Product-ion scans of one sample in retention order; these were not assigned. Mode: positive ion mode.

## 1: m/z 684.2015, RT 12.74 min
149.043 : 142
225.042 : 261
285.010 : 161
299.059 : 150
341.016 : 184
355.067 : 333
359.030 : 371
429.088 : 632
430.086 : 248
684.200 : 1000

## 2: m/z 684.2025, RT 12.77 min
225.041 : 152
239.094 : 124
285.008 : 114
299.061 : 126
355.069 : 198
356.070 : 103
359.026 : 285
429.089 : 527
430.090 : 145
684.203 : 1000

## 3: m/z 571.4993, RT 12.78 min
170.095 : 156
185.119 : 78
240.179 : 169
286.249 : 154
312.267 : 550
313.272 : 106
382.347 : 893
383.348 : 176
478.445 : 162
571.499 : 1000

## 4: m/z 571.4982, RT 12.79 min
226.156 : 49
228.172 : 53
240.177 : 63
286.251 : 143
312.268 : 332
313.275 : 84
382.347 : 678
383.349 : 181
478.441 : 110
571.498 : 1000

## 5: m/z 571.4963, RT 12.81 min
240.171 : 99
254.186 : 87
286.252 : 181
312.266 : 553
313.271 : 145
382.345 : 781
383.348 : 170
478.439 : 208
479.442 : 97
571.499 : 1000

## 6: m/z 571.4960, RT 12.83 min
226.159 : 41
240.174 : 47
286.251 : 111
287.253 : 32
312.267 : 200
336.265 : 33
382.345 : 470
383.350 : 145
478.437 : 80
571.498 : 1000

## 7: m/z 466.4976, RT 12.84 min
97.104 : 42
99.089 : 52
111.115 : 49
256.263 : 58
270.276 : 50
355.383 : 45
391.792 : 37
463.487 : 54
464.450 : 99
466.498 : 1000

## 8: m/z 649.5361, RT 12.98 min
108.085 : 125
175.132 : 103
195.806 : 50
224.169 : 53
244.162 : 50
253.201 : 68
307.698 : 50
504.851 : 68
626.064 : 78
649.538 : 1000

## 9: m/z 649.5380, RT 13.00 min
99.077 : 63
108.085 : 139
115.074 : 81
117.090 : 66
165.916 : 52
175.128 : 61
307.698 : 48
309.714 : 52
389.247 : 50
649.538 : 1000

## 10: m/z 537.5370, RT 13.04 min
149.042 : 103
281.052 : 111
281.296 : 149
282.278 : 1000
299.060 : 350
299.306 : 257
503.108 : 144
504.112 : 88
505.107 : 99
537.537 : 622

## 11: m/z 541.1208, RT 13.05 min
281.293 : 62
282.276 : 299
283.282 : 127
300.055 : 36
300.291 : 54
505.101 : 56
538.163 : 40
538.542 : 184
539.521 : 65
541.118 : 1000

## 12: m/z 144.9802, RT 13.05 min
85.037 : 263
86.058 : 93
103.955 : 80
104.046 : 73
115.959 : 83
120.962 : 86
121.964 : 1000
123.962 : 69
131.959 : 235
144.982 : 914

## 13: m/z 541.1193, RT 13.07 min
281.294 : 50
282.278 : 207
283.284 : 110
299.306 : 33
301.057 : 49
505.103 : 53
538.160 : 42
538.539 : 197
539.545 : 56
541.119 : 1000

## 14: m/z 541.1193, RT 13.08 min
282.277 : 195
283.281 : 184
299.057 : 50
301.061 : 49
505.106 : 47
538.150 : 37
538.542 : 302
539.159 : 40
539.544 : 90
541.120 : 1000

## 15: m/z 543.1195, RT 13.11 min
208.036 : 34
302.057 : 32
541.120 : 1000
543.122 : 304

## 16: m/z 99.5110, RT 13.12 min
88.003 : 1000
89.000 : 356
97.006 : 322

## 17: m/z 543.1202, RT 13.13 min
238.992 : 57
256.826 : 67
282.272 : 70
283.282 : 68
285.290 : 72
303.863 : 48
463.695 : 50
540.172 : 45
541.121 : 1000
543.117 : 323

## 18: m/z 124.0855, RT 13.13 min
83.059 : 19
84.044 : 22
115.964 : 13
116.964 : 16
124.085 : 1000

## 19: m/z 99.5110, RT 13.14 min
88.003 : 974
97.008 : 1000
98.008 : 272

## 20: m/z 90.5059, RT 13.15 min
79.498 : 172
88.002 : 1000
88.508 : 102

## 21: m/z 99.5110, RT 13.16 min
78.996 : 409
79.994 : 145
88.006 : 635
97.010 : 1000
98.006 : 459

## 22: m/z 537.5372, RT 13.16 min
281.057 : 32
281.294 : 173
282.278 : 1000
283.281 : 170
299.062 : 73
299.304 : 206
300.307 : 47
503.107 : 38
521.132 : 35
537.537 : 719

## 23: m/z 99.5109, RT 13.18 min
79.001 : 104
79.996 : 170
83.995 : 121
87.002 : 76
88.003 : 799
89.000 : 197
90.000 : 121
91.006 : 149
97.009 : 1000
98.004 : 391

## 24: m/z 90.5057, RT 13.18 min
78.997 : 246
84.996 : 76
87.002 : 62
88.003 : 1000
89.000 : 141

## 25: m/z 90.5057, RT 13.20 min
74.993 : 64
78.997 : 188
83.997 : 54
85.991 : 54
87.005 : 155
88.003 : 1000
89.001 : 155

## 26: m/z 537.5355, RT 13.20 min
254.245 : 50
281.295 : 207
282.279 : 1000
283.283 : 222
299.064 : 42
299.303 : 214
299.338 : 35
300.307 : 40
503.104 : 38
537.539 : 795

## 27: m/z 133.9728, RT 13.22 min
87.099 : 97
92.901 : 228
93.955 : 141
102.949 : 92
110.009 : 141
113.012 : 160
114.964 : 146
115.962 : 1000
126.966 : 121
133.974 : 422

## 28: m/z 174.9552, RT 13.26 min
116.973 : 62
132.931 : 110
133.927 : 1000
135.923 : 300
148.961 : 114
151.938 : 894
151.980 : 84
152.944 : 143
169.948 : 315
174.957 : 256

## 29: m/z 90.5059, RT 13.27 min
77.999 : 165
78.998 : 149
79.016 : 81
79.998 : 53
82.997 : 50
83.996 : 89
87.004 : 973
87.073 : 71
88.003 : 1000
89.000 : 87

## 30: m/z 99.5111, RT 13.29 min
78.997 : 284
79.996 : 126
83.993 : 81
87.003 : 889
88.003 : 701
88.999 : 247
94.030 : 116
96.008 : 437
97.009 : 1000
98.006 : 244

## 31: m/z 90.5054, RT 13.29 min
77.996 : 185
78.998 : 166
87.003 : 1000
88.003 : 494
89.000 : 63

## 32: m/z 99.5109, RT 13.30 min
77.995 : 114
78.999 : 114
87.001 : 157
88.002 : 85
88.999 : 138
89.993 : 58
90.946 : 52
96.009 : 378
97.008 : 1000
98.006 : 380

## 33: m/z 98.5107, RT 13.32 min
77.999 : 235
86.003 : 79
87.003 : 960
88.003 : 148
88.021 : 90
88.999 : 87
93.002 : 61
95.010 : 77
96.008 : 1000
97.007 : 383

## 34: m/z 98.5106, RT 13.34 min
86.024 : 39
87.003 : 1000
87.057 : 56
88.004 : 77
89.007 : 55
90.946 : 59
92.999 : 51
95.010 : 42
96.008 : 757
97.007 : 122

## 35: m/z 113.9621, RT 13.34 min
74.936 : 9
89.949 : 17
90.947 : 206
91.947 : 14
99.000 : 12
100.942 : 23
102.939 : 9
108.955 : 27
111.016 : 14
113.962 : 1000

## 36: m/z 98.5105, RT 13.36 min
77.995 : 100
86.005 : 68
87.002 : 1000
88.003 : 84
90.987 : 37
95.010 : 97
96.007 : 368
97.007 : 102

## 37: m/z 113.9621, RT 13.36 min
89.998 : 10
90.946 : 338
92.945 : 15
100.943 : 93
102.008 : 11
108.959 : 26
113.962 : 1000

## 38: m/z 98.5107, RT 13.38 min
77.998 : 86
87.003 : 1000
95.012 : 47
96.008 : 362
97.007 : 102

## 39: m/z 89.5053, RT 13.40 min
77.997 : 151
86.005 : 73
87.003 : 1000
88.002 : 35

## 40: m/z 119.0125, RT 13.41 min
75.005 : 541
87.005 : 377
90.900 : 852
96.008 : 508
106.018 : 459
107.016 : 1000
108.014 : 689
111.969 : 705
112.977 : 541
119.012 : 902

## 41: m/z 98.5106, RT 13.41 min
77.997 : 156
78.997 : 51
86.007 : 90
87.002 : 1000
88.001 : 51
90.946 : 36
95.010 : 76
96.007 : 625
97.007 : 109

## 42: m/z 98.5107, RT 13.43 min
77.997 : 138
82.994 : 105
87.003 : 1000
88.026 : 58
89.007 : 33
90.010 : 62
90.987 : 64
94.953 : 39
96.009 : 594
97.009 : 101

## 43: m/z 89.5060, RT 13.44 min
77.997 : 162
82.996 : 39
86.005 : 46
87.003 : 1000

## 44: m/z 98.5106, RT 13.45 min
77.997 : 183
79.014 : 39
86.004 : 42
87.003 : 1000
88.002 : 47
89.962 : 33
90.945 : 43
95.009 : 43
96.008 : 653
97.008 : 47

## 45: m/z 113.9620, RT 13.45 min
90.016 : 11
90.945 : 311
100.942 : 107
108.958 : 43
109.952 : 10
113.962 : 1000

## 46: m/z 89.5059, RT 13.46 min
77.998 : 115
86.005 : 125
87.003 : 1000
88.005 : 32

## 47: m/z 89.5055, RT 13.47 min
77.998 : 123
86.006 : 65
87.002 : 1000

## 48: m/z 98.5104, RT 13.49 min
77.998 : 101
78.997 : 36
82.995 : 59
86.004 : 31
87.003 : 1000
88.021 : 41
96.007 : 439

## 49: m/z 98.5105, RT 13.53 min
77.999 : 121
86.004 : 57
87.003 : 729
90.946 : 75
96.008 : 1000
96.064 : 46

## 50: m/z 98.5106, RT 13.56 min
77.997 : 95
78.999 : 60
86.009 : 105
87.003 : 1000
88.951 : 70
95.011 : 73
96.008 : 785
97.001 : 55

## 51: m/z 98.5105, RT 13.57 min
87.003 : 1000
93.001 : 61
95.014 : 72
96.007 : 266

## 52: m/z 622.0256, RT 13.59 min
166.032 : 91
212.907 : 91
240.863 : 99
250.908 : 136
406.966 : 102
412.309 : 95
458.352 : 110
474.799 : 106
539.991 : 99
622.024 : 1000

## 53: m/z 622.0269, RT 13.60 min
311.941 : 65
330.997 : 68
331.952 : 151
395.962 : 81
435.983 : 86
540.008 : 101
558.030 : 70
564.307 : 86
584.615 : 65
622.028 : 1000

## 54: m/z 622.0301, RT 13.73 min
131.956 : 94
168.003 : 105
261.930 : 82
279.959 : 82
293.002 : 94
333.948 : 172
358.744 : 90
372.040 : 120
541.006 : 94
622.026 : 1000

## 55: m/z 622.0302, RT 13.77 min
245.936 : 105
284.985 : 82
290.007 : 82
308.887 : 98
360.841 : 95
460.017 : 95
476.900 : 118
506.724 : 98
558.004 : 98
622.029 : 1000

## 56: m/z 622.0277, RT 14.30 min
267.934 : 47
290.920 : 68
333.961 : 101
351.958 : 66
413.967 : 46
455.976 : 52
539.997 : 136
549.021 : 41
558.009 : 51
622.025 : 1000

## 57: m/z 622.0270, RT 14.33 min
290.927 : 93
323.963 : 76
329.949 : 96
332.935 : 79
393.971 : 99
411.990 : 85
498.008 : 90
539.993 : 130
540.026 : 68
622.028 : 1000

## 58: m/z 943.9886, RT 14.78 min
132.066 : 84
161.054 : 87
365.006 : 52
658.625 : 77
689.796 : 63
695.141 : 49
722.098 : 66
797.500 : 56
846.632 : 80
943.991 : 1000

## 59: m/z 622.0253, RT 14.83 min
102.051 : 44
247.897 : 44
290.925 : 65
312.936 : 60
413.984 : 114
431.971 : 65
477.989 : 62
496.991 : 48
552.880 : 53
622.027 : 1000

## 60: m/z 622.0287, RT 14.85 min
125.988 : 73
212.913 : 64
393.960 : 64
475.986 : 91
477.982 : 60
493.999 : 66
540.000 : 104
540.031 : 106
558.015 : 104
622.029 : 1000

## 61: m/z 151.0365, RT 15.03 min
88.013 : 55
96.991 : 57
110.010 : 587
111.012 : 68
112.008 : 122
128.021 : 1000
129.014 : 55
130.020 : 70
146.032 : 132
147.037 : 75

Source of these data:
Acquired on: maXis
Sample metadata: material: brefeldin A; method: maXis; run type: standard
Title: Standards and Controls Relating to Belizean Sediment Metabolome Analysis
Repository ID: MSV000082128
